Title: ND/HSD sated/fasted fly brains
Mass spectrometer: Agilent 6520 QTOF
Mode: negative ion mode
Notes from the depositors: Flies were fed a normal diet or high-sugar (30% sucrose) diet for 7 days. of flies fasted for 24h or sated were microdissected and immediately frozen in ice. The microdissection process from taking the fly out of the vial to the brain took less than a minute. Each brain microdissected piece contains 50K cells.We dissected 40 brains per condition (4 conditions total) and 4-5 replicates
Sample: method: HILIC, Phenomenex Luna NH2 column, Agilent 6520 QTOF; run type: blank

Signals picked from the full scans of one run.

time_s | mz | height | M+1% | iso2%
1291 | 759.767 | 7.1e2 | - | -
1291 | 123.036 | 6.7e2 | - | -
1292 | 276.881 | 8.3e2 | - | -
1292 | 291.084 | 8.1e2 | - | -
1292 | 283.265 | 7.1e2 | - | -
1292 | 204.032 | 7.0e2 | - | -
1292 | 864.732 | 6.3e2 | - | -
1292 | 356.995 | 5.7e2 | - | -
1292 | 193.057 | 5.5e2 | - | -
1292 | 683.789 | 5.5e2 | - | -
1294 | 537.806 | 8.8e2 | - | -
1294 | 168.967 | 6.3e2 | - | -
1295 | 212.914 | 1.3e3 | - | -
1295 | 255.231 | 1.1e3 | - | -
1295 | 276.933 | 6.8e2 | - | -
1295 | 332.887 | 6.8e2 | - | -
1295 | 655.788 | 6.4e2 | - | -
1295 | 120.041 | 6.3e2 | - | -
1296 | 314.898 | 9.0e2 | - | -
1296 | 248.029 | 7.6e2 | - | -
1296 | 329.033 | 7.1e2 | - | -
1296 | 249.022 | 5.9e2 | - | -
1297 | 270.930 | 1.3e3 | - | -
1297 | 413.858 | 1.2e3 | - | -
1297 | 211.921 | 7.4e2 | - | -
1297 | 381.904 | 6.0e2 | - | -
1298 | 235.920 | 8.0e2 | - | -
1298 | 700.800 | 7.1e2 | - | -
1298 | 379.986 | 7.0e2 | - | -
1298 | 455.970 | 5.5e2 | - | -
1299 | 544.847 | 5.7e2 | - | -
1300 | 390.867 | 9.1e2 | - | -
1300 | 534.940 | 8.9e2 | - | -
1300 | 300.018 | 8.6e2 | - | -
1300 | 431.830 | 6.9e2 | - | -
1301 | 595.790 | 8.7e2 | - | -
1301 | 417.093 | 6.7e2 | - | -
1301 | 528.925 | 6.2e2 | - | -
1301 | 293.994 | 5.7e2 | - | -
1302 | 176.981 | 1.0e3 | - | -
1302 | 554.820 | 1.0e3 | - | -
1302 | 111.009 | 8.6e2 | - | -
1302 | 593.776 | 5.8e2 | - | -
1302 | 804.767 | 5.6e2 | - | -
1303 | 254.956 | 1.1e3 | - | -
1303 | 499.842 | 1.0e3 | - | -
1303 | 380.987 | 9.2e2 | - | -
1303 | 622.821 | 8.2e2 | - | -
1303 | 313.896 | 7.1e2 | - | -
1303 | 411.072 | 6.7e2 | - | -
1304 | 379.911 | 7.5e2 | - | -
1304 | 276.929 | 7.2e2 | - | -
1304 | 319.887 | 6.9e2 | - | -
1304 | 597.817 | 6.5e2 | - | -
1305 | 121.130 | 1.2e3 | - | -
1305 | 581.812 | 7.1e2 | 54 | -
1305 | 494.938 | 6.6e2 | - | -
1306 | 655.797 | 1.0e3 | - | -
1306 | 332.896 | 7.8e2 | - | -
1306 | 379.907 | 7.5e2 | - | -
1306 | 708.773 | 7.0e2 | 51 | -
1306 | 556.809 | 5.6e2 | - | -
1307 | 152.932 | 1.0e3 | - | -
1307 | 491.801 | 7.8e2 | - | -
1307 | 254.960 | 7.6e2 | - | -
1307 | 364.977 | 5.8e2 | - | -
1308 | 560.804 | 9.2e2 | - | -
1309 | 983.994 | 8.8e2 | - | -
1309 | 640.787 | 6.6e2 | - | -
1309 | 492.794 | 6.4e2 | - | -
1309 | 291.086 | 5.6e2 | - | -
1310 | 339.900 | 7.7e2 | - | -
1310 | 762.770 | 5.9e2 | - | -
1311 | 171.140 | 8.6e2 | - | -
1312 | 682.790 | 1.0e3 | - | -
1312 | 285.097 | 9.4e2 | - | -
1312 | 248.971 | 8.3e2 | - | -
1313 | 596.810 | 1.1e3 | - | -
1313 | 276.877 | 8.1e2 | - | -
1313 | 319.890 | 5.7e2 | - | -
1314 | 499.847 | 1.1e3 | - | -
1314 | 287.910 | 9.6e2 | - | -
1314 | 492.804 | 6.7e2 | - | -
1314 | 521.844 | 6.2e2 | - | -
1314 | 271.881 | 5.5e2 | - | -
1315 | 295.885 | 6.5e2 | - | -
1316 | 253.020 | 1.1e3 | - | -
1316 | 708.779 | 5.7e2 | - | -
1317 | 195.034 | 7.2e2 | - | -
1318 | 285.051 | 8.2e2 | - | -
1318 | 726.784 | 5.6e2 | - | -
1319 | 550.769 | 1.2e3 | - | -
1319 | 152.932 | 9.6e2 | - | -
1319 | 690.761 | 5.9e2 | - | -
1319 | 317.892 | 5.9e2 | - | -
1319 | 681.788 | 5.5e2 | - | -
1320 | 184.989 | 7.0e2 | - | -
1320 | 478.834 | 6.2e2 | - | -
1321 | 276.932 | 9.3e2 | - | -
1321 | 217.002 | 6.5e2 | - | -
1322 | 285.047 | 9.7e2 | - | -
1322 | 502.834 | 7.2e2 | - | -
1322 | 294.987 | 6.0e2 | - | -
1323 | 255.235 | 1.1e3 | - | -
1323 | 597.810 | 5.8e2 | - | -
1324 | 115.077 | 7.5e2 | - | -
1324 | 291.088 | 6.9e2 | - | -
1324 | 593.777 | 5.9e2 | - | -
1324 | 623.823 | 5.5e2 | - | -
1325 | 270.930 | 1.2e3 | - | -
1326 | 408.875 | 7.1e2 | - | -
1326 | 392.858 | 7.0e2 | - | -
1326 | 381.906 | 6.0e2 | - | -
1326 | 459.828 | 5.5e2 | - | -
1327 | 176.979 | 7.9e2 | - | -
1328 | 726.791 | 6.5e2 | - | -
1329 | 596.804 | 1.1e3 | - | -
1329 | 332.887 | 7.3e2 | - | -
1330 | 372.974 | 9.9e2 | - | -
1330 | 655.790 | 9.9e2 | - | -
1330 | 233.043 | 9.1e2 | - | -
1330 | 208.069 | 8.1e2 | - | -
1330 | 593.788 | 6.3e2 | - | -
1331 | 551.812 | 8.1e2 | - | -
1331 | 881.027 | 5.8e2 | - | -
1332 | 356.847 | 7.3e2 | - | -
1332 | 706.993 | 5.8e2 | - | -
1332 | 492.796 | 5.6e2 | - | -
1332 | 366.886 | 5.6e2 | - | -
1333 | 235.920 | 7.2e2 | - | -
1333 | 193.054 | 7.2e2 | - | -
1333 | 392.854 | 6.9e2 | - | -
1334 | 983.997 | 8.7e2 | - | -
1334 | 550.762 | 7.4e2 | - | -
1334 | 654.751 | 6.1e2 | - | -
1334 | 381.901 | 5.6e2 | - | -
1334 | 195.937 | 5.5e2 | - | -
1336 | 212.914 | 1.2e3 | - | -
1336 | 253.018 | 1.1e3 | - | -
1336 | 378.990 | 7.4e2 | - | -
1337 | 174.058 | 7.2e2 | - | -
1337 | 248.974 | 7.0e2 | - | -
1337 | 350.911 | 5.6e2 | - | -
1338 | 350.855 | 6.3e2 | - | -
1339 | 372.968 | 8.7e2 | - | -
1339 | 478.837 | 8.1e2 | - | -
1339 | 356.996 | 7.1e2 | - | -
1339 | 699.795 | 6.6e2 | - | -
1339 | 340.900 | 6.2e2 | - | -
1340 | 276.929 | 1.1e3 | - | -
1340 | 492.805 | 6.7e2 | - | -
1340 | 804.770 | 6.2e2 | - | -
1341 | 390.864 | 1.1e3 | - | -
1341 | 452.829 | 7.4e2 | - | -
1341 | 312.982 | 7.4e2 | - | -
1341 | 699.788 | 6.8e2 | - | -
1342 | 435.084 | 7.6e2 | - | -
1342 | 516.811 | 7.4e2 | - | -
1342 | 733.766 | 5.7e2 | - | -
1343 | 272.879 | 1.2e3 | - | -
1343 | 287.914 | 1.0e3 | - | -
1343 | 175.956 | 8.3e2 | - | -
1343 | 431.835 | 8.1e2 | - | -
1343 | 345.003 | 6.4e2 | - | -
1344 | 167.026 | 7.1e2 | - | -
1345 | 364.889 | 1.1e3 | - | -
1345 | 332.894 | 7.9e2 | - | -
1345 | 812.750 | 7.6e2 | - | -
1345 | 211.917 | 6.5e2 | - | -
1345 | 611.788 | 5.8e2 | - | -
1345 | 195.941 | 5.6e2 | - | -
1346 | 734.773 | 9.6e2 | - | -
1346 | 639.788 | 8.8e2 | - | -
1347 | 492.799 | 6.9e2 | - | -
1347 | 538.802 | 6.4e2 | - | -
1347 | 289.906 | 6.2e2 | - | -
1347 | 271.880 | 6.0e2 | - | -
1348 | 735.770 | 8.3e2 | - | -
1349 | 760.762 | 1.1e3 | - | -
1349 | 595.795 | 1.1e3 | - | -
1349 | 287.910 | 9.8e2 | - | -
1349 | 176.977 | 7.6e2 | - | -
1349 | 295.888 | 7.5e2 | - | -
1349 | 561.809 | 6.6e2 | - | -
1349 | 762.764 | 6.5e2 | - | -
1349 | 597.816 | 6.4e2 | - | -
1349 | 272.929 | 6.1e2 | - | -
1349 | 701.796 | 5.5e2 | - | -
1350 | 400.862 | 7.7e2 | - | -
1350 | 366.890 | 7.5e2 | - | -
1350 | 364.977 | 5.9e2 | - | -
1350 | 362.898 | 5.7e2 | - | -
1351 | 168.964 | 8.1e2 | - | -
1351 | 521.843 | 6.9e2 | - | -
1351 | 291.087 | 6.4e2 | - | -
1351 | 123.034 | 6.4e2 | - | -
1352 | 554.816 | 1.3e3 | - | -
1352 | 621.831 | 8.6e2 | - | -
1352 | 699.782 | 6.1e2 | - | -
1352 | 329.035 | 5.8e2 | - | -
